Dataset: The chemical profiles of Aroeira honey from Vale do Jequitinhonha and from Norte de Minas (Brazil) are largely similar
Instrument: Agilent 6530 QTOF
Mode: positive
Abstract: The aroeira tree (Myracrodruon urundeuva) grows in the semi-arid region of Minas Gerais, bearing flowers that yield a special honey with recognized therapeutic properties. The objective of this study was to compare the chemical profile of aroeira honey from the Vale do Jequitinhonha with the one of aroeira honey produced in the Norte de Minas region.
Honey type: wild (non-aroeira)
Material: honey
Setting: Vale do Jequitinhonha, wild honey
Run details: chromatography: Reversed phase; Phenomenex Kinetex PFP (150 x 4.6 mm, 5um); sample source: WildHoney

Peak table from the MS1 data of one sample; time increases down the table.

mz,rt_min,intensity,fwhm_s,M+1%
134.098,11.86,9.8e2,15,-
213.149,11.87,2.8e3,6,-
421.076,11.87,1.6e3,4,-
235.094,11.87,9.4e2,7,-
228.063,11.87,9.4e2,5,-
249.147,11.88,1.4e3,8,-
201.019,11.88,1.2e3,8,-
315.157,11.89,2.6e3,25,-
477.823,11.89,1.3e3,21,-
361.148,11.89,1.2e3,17,-
330.176,11.89,1.1e3,16,-
149.115,11.89,9.6e2,7,-
158.155,11.90,3.4e3,43,-
159.084,11.90,2.1e3,27,-
241.945,11.90,2.0e3,21,-
421.210,11.90,1.0e3,15,-
249.111,11.90,2.8e3,5,-
279.065,11.90,1.8e3,7,-
133.050,11.90,1.2e3,8,-
233.110,11.90,1.2e3,3,-
441.294,11.90,1.1e3,6,-
175.116,11.90,9.5e2,4,-
239.090,11.90,9.4e2,19,-
207.101,11.91,1.6e3,7,-
137.097,11.91,1.3e3,10,-
441.300,11.91,1.2e3,9,-
179.073,11.91,1.1e3,8,-
405.247,11.92,2.6e3,10,-
325.127,11.92,2.1e3,6,-
449.791,11.92,1.6e3,24,-
281.046,11.92,1.6e3,9,-
943.993,11.92,1.5e3,17,-
382.148,11.92,1.1e3,5,-
163.075,11.93,2.4e3,6,-
153.091,11.93,2.1e3,5,-
119.087,11.93,1.6e3,14,-
126.968,11.93,1.2e3,41,-
194.120,11.93,9.9e2,12,-
247.134,11.94,3.6e3,5,-
349.098,11.94,3.4e3,5,-
445.797,11.94,2.9e3,146,36
287.127,11.94,2.9e3,4,-
161.060,11.94,2.3e3,16,-
325.160,11.94,1.9e3,7,-
261.134,11.94,1.8e3,2,-
365.111,11.94,1.4e3,10,-
251.123,11.94,1.2e3,6,-
181.086,11.95,3.9e3,4,-
201.124,11.95,1.9e3,16,-
150.124,11.95,1.8e3,6,-
309.123,11.95,1.4e3,5,-
427.144,11.95,1.2e3,5,-
311.140,11.95,1.0e3,5,-
219.139,11.95,1.0e3,6,-
329.173,11.96,3.4e3,12,-
441.803,11.96,1.4e3,37,-
251.163,11.96,1.3e3,5,-
323.139,11.96,1.2e3,6,-
313.128,11.96,2.4e3,6,-
100.957,11.96,1.9e3,13,-
314.175,11.96,1.7e3,3,-
450.244,11.97,3.0e3,5,42
273.133,11.97,1.4e3,5,-
105.034,11.97,1.2e3,6,-
241.092,11.97,1.0e3,4,-
234.149,11.97,9.6e2,8,-
315.157,11.98,3.3e3,7,-
129.103,11.98,1.6e3,6,-
287.147,11.98,1.6e3,3,-
261.045,11.98,1.5e3,14,-
476.213,11.98,1.5e3,3,-
273.174,11.98,1.5e3,14,-
349.124,11.98,1.4e3,3,-
186.150,11.98,1.3e3,7,-
110.070,11.98,1.0e3,8,-
379.278,11.98,1.0e3,4,-
369.062,11.99,1.9e3,7,-
211.088,11.99,1.3e3,4,-
363.112,11.99,1.3e3,4,-
181.123,11.99,1.0e3,5,-
111.092,11.99,9.9e2,7,-
297.241,12.00,2.6e3,16,-
334.164,12.00,1.2e3,4,-
198.148,12.00,1.1e3,6,-
382.148,12.00,1.1e3,6,-
235.167,12.00,1.0e3,5,-
120.954,12.00,9.8e2,28,-
447.796,12.00,9.4e2,18,-
353.245,12.01,2.3e3,4,-
223.133,12.01,1.8e3,7,-
313.177,12.01,1.6e3,10,-
170.155,12.01,1.5e3,3,-
355.174,12.01,1.3e3,5,-
170.997,12.01,1.1e3,25,-
114.092,12.01,1.0e3,25,-
133.012,12.01,1.0e3,7,-
269.062,12.01,1.0e3,7,-
331.107,12.01,9.6e2,4,-
303.147,12.01,1.5e3,17,-
361.100,12.01,1.2e3,4,-
251.125,12.01,1.1e3,8,-
371.167,12.02,3.9e3,8,-
348.124,12.02,2.4e3,29,-
243.089,12.02,2.4e3,7,-
370.130,12.02,2.0e3,4,-
417.203,12.02,1.4e3,14,-
158.190,12.02,1.3e3,6,-
263.125,12.02,1.2e3,13,-
281.043,12.02,1.1e3,7,-
336.109,12.02,9.6e2,19,-
291.114,12.03,2.9e3,4,-
625.307,12.03,2.8e3,4,-
317.120,12.03,1.3e3,10,-
223.097,12.03,1.2e3,13,-
167.108,12.03,1.0e3,15,-
133.050,12.03,9.7e2,5,-
221.078,12.06,1.6e3,3,-
227.127,12.06,1.6e3,4,-
143.960,12.08,2.9e3,6,-
112.007,12.08,2.2e3,6,-
114.066,12.08,1.5e3,6,-
150.114,12.08,1.5e3,5,-
265.072,12.08,1.4e3,7,-
158.003,12.08,1.3e3,5,-
139.963,12.08,1.3e3,4,-
184.987,12.08,1.3e3,6,-
145.955,12.08,1.2e3,6,-
233.081,12.08,1.0e3,9,-
115.958,12.10,1.6e3,6,-
103.076,12.10,1.3e3,4,-
223.093,12.10,1.1e3,4,-
207.033,12.11,1.1e3,4,-
299.089,12.12,3.7e3,5,-
171.102,12.12,3.5e3,5,-
151.036,12.12,2.6e3,8,-
138.090,12.12,2.4e3,5,-
111.010,12.12,2.4e3,6,-
205.085,12.12,1.9e3,6,-
133.927,12.12,1.6e3,3,-
197.079,12.12,1.5e3,5,-
127.039,12.12,1.4e3,5,-
130.124,12.12,1.3e3,5,-
269.137,12.12,9.7e2,5,-
101.966,12.12,1.1e3,6,-
113.964,12.14,2.8e3,3,-
